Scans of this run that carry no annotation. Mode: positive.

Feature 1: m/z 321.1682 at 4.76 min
79.0508; 7
95.0824; 7
107.0836; 6
121.1013; 5
161.1344; 5
201.1291; 6
211.0682; 9
233.1522; 6
273.2257; 7
301.1073; 6
309.1215; 5
311.9303; 6
313.2324; 6
317.1847; 6
319.2139; 6
321.1693; 100

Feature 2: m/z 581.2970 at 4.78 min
118.0624; 10
136.0746; 12
146.0601; 66
170.1482; 10
182.0843; 11
198.1488; 10
203.0805; 31
217.0954; 16
236.1049; 22
239.1066; 12
241.8102; 12
265.0862; 22
282.1147; 12
297.1293; 13
327.1325; 14
339.1452; 13
384.1552; 80
386.1653; 14
508.7529; 14
521.2963; 10
579.3050; 16
581.2956; 100

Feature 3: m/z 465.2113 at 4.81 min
99.9888; 8
101.0605; 6
109.0953; 4
122.1042; 4
133.0660; 5
147.1158; 7
149.0965; 3
169.1206; 4
203.1464; 7
209.0611; 4
221.1581; 4
252.0607; 4
287.1886; 4
327.1816; 4
337.2036; 4
345.1783; 6
405.1944; 13
407.2072; 5
430.9238; 4
443.1940; 5
463.2341; 4
465.2110; 100

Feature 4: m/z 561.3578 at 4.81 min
86.0964; 10
101.0610; 12
130.0731; 9
215.1448; 8
221.1368; 8
237.0639; 11
266.0806; 12
279.1347; 11
339.0203; 9
349.1925; 10
365.1969; 8
391.2385; 8
439.0646; 11
485.2972; 9
495.0747; 11
523.1710; 9
541.3845; 10
558.4431; 13
558.7806; 8
559.3265; 9
559.3646; 16
561.3622; 100

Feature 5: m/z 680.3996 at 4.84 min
119.0813; 11
146.0584; 21
155.0668; 12
245.1367; 19
259.1719; 12
274.1533; 16
293.1490; 17
310.1707; 18
311.1774; 13
311.2838; 12
347.1929; 11
371.2357; 12
372.2323; 11
401.1960; 12
453.2098; 11
455.2404; 11
456.2289; 27
623.3061; 16
650.2676; 12
677.4944; 11
677.8605; 14
680.4036; 100

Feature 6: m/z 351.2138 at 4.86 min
87.0804; 6
98.0172; 10
135.1216; 9
173.1297; 6
188.0555; 6
227.2015; 8
228.0443; 9
252.0992; 13
271.1598; 6
273.1369; 5
287.1247; 6
288.2139; 9
289.2326; 7
291.1573; 8
316.9872; 6
324.2557; 6
327.9518; 8
337.9997; 7
348.0083; 6
349.1535; 5
349.1844; 7
351.2168; 100

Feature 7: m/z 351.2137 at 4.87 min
122.0515; 8
148.9775; 9
153.0541; 5
159.1149; 5
167.1107; 4
185.0281; 4
193.1308; 5
215.0137; 5
215.1002; 5
216.1190; 5
231.0683; 5
248.1015; 5
261.1379; 7
309.1370; 7
315.1870; 5
327.1224; 8
329.2067; 13
335.1816; 7
341.6990; 6
349.0876; 10
349.1904; 7
351.2142; 100

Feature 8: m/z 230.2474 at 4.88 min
86.0963; 5
95.0846; 6
111.0783; 5
113.9623; 3
134.0702; 4
161.0540; 3
194.0766; 4
195.1736; 4
207.0885; 7
212.2414; 22
213.1481; 4
230.2486; 100

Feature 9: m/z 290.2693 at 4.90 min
95.0831; 3
109.1032; 5
122.0797; 2
145.0202; 2
159.1184; 2
202.0617; 2
242.2485; 19
243.2531; 3
253.2126; 3
271.0958; 3
288.2875; 3
290.2698; 100

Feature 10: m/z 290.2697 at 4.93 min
88.0751; 1
109.0995; 2
118.0829; 3
122.0784; 3
123.0847; 2
150.0586; 1
183.1747; 2
185.0563; 2
191.0346; 2
242.2460; 22
243.2442; 5
244.2510; 3
274.9260; 2
286.1001; 3
290.2698; 100

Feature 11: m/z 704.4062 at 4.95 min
119.0716; 9
129.0992; 7
136.0764; 8
146.0611; 23
147.0669; 7
198.1903; 7
224.1989; 9
234.1344; 7
245.1265; 19
259.1025; 6
270.1113; 8
272.2584; 6
290.1497; 16
293.1505; 7
310.1760; 25
355.2377; 6
395.2414; 16
455.2336; 38
456.2314; 7
559.6433; 7
664.4058; 7
704.4020; 100

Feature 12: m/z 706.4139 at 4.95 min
146.0594; 37
222.1846; 9
236.1077; 11
250.1799; 16
273.0932; 7
274.1195; 14
274.1460; 8
310.1788; 19
319.0925; 7
319.1284; 7
393.1502; 6
409.2307; 17
409.2670; 6
410.1706; 6
410.2411; 6
455.1939; 69
456.1945; 24
457.1768; 6
586.2931; 6
704.2537; 9
704.4042; 76
706.4209; 100

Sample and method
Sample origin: Homo sapiens
MS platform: maXis
Study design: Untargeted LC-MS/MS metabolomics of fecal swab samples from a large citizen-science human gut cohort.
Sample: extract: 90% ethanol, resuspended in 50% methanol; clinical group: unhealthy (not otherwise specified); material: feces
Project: AmericanGut3K dataset
